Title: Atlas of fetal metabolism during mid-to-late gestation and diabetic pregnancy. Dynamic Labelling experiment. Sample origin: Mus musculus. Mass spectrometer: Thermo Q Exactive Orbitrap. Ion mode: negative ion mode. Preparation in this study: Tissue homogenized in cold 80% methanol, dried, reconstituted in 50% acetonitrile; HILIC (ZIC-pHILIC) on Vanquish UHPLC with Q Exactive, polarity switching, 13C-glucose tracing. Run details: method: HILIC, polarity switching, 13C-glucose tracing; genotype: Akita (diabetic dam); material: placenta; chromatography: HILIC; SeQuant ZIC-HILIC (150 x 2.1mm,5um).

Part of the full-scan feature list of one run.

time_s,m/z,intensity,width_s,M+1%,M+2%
217,235.0811,2.7e4,39,-,-
217,253.0852,2.5e4,207,-,-
220,134.0457,1.8e5,39,-,-
220,201.0561,1.4e5,32,-,-
220,162.9585,9.3e4,16,-,-
220,133.0298,4.4e4,26,-,-
220,309.8714,3.1e4,72,-,-
223,73.0280,1.6e5,29,-,-
223,317.1242,1.2e5,23,-,-
223,143.0447,9.4e4,16,-,-
223,328.0440,8.3e4,19,-,-
223,199.0146,5.1e4,13,-,-
223,116.9271,3.4e4,68,-,-
223,253.9052,3.3e4,115,-,-
226,226.0821,1.0e5,29,-,-
226,219.0762,6.3e4,35,-,-
226,308.1241,5.6e4,16,-,-
226,360.0701,5.3e4,29,-,-
226,251.0775,3.6e4,26,-,-
226,141.0906,3.5e4,155,-,-
229,204.0628,1.2e5,13,-,-
229,149.0441,7.5e4,20,-,-
229,173.9829,5.5e4,16,-,-
229,282.2792,2.6e4,64,-,-
229,189.9568,2.5e4,13,-,-
229,72.0077,2.4e4,49,-,-
229,166.0451,2.0e4,13,-,-
229,99.9243,1.8e4,43,-,-
229,74.9894,1.7e4,29,-,-
229,794.5524,1.2e4,33,-,-
233,159.0761,9.4e4,13,-,-
233,415.1819,4.8e4,26,-,-
233,181.0354,3.5e4,20,-,-
233,137.9391,2.6e4,140,-,-
233,185.0918,2.4e4,23,-,-
233,170.0810,1.6e4,20,-,-
233,147.0647,1.5e4,17,-,-
236,164.0566,1.0e5,23,-,-
236,166.0601,2.4e4,23,-,-
236,316.1752,2.0e4,26,-,-
236,184.9664,1.7e4,46,-,-
236,409.9292,1.3e4,36,-,-
236,328.8484,1.3e4,33,-,-
236,215.1025,1.2e4,20,-,-
236,255.0381,1.2e4,20,-,-
236,236.9091,1.0e4,20,-,-
236,185.0444,9.4e3,23,-,-
239,156.1015,1.4e5,29,10,-
239,196.0715,1.2e5,29,-,-
239,155.0084,9.5e4,16,-,-
239,326.8503,9.2e4,75,-,-
239,220.0918,9.1e4,29,-,-
239,218.1022,5.3e4,29,-,-
239,265.0433,5.2e4,23,-,-
239,176.0551,5.2e4,26,-,-
239,382.8164,5.0e4,59,-,-
239,150.0158,5.0e4,33,-,-
239,296.0989,4.9e4,39,-,-
239,281.0171,4.3e4,26,-,-
239,322.1132,4.1e4,29,-,-
239,110.0345,4.0e4,36,-,-
239,200.0552,3.8e4,23,-,-
239,448.7879,3.6e4,36,-,-
239,199.0712,2.1e4,29,-,-
239,321.0097,1.8e4,20,-,-
239,116.9194,1.2e4,30,-,-
239,336.9840,1.1e4,23,-,-
239,190.0709,1.1e4,20,-,-
243,198.1123,1.1e5,26,11,-
243,195.0433,8.9e4,20,-,-
243,189.0867,7.7e4,20,-,-
243,165.9898,3.7e4,33,-,-
243,447.2078,2.3e4,30,-,-
243,144.0651,1.8e4,46,-,-
246,245.0768,1.4e5,23,-,-
246,253.0490,2.3e4,17,-,-
246,140.9848,2.3e4,20,-,-
246,135.0647,1.8e4,13,-,-
246,210.0431,1.5e4,17,-,-
246,209.0530,1.5e4,16,-,-
246,174.0395,1.5e4,13,-,-
246,504.7537,1.3e4,13,-,-
249,126.0182,7.3e4,23,-,-
249,144.0288,6.4e4,23,-,-
249,82.0284,4.8e4,82,-,-
249,139.0498,4.6e4,26,-,-
249,278.9503,4.5e4,16,-,-
249,212.9784,4.1e4,19,-,-
249,279.0379,3.8e4,17,-,-
249,334.9167,2.9e4,16,-,-
249,134.0218,2.7e4,16,-,-
249,91.0386,2.6e4,13,-,-
249,197.0044,2.5e4,16,-,-
249,166.0458,2.0e4,49,-,-
249,228.9524,1.9e4,16,-,-
249,411.1255,1.9e4,26,-,-
249,153.0290,1.9e4,26,-,-
249,278.1234,1.7e4,26,-,-
249,310.0955,1.5e4,23,-,-
249,404.1296,1.5e4,13,-,-
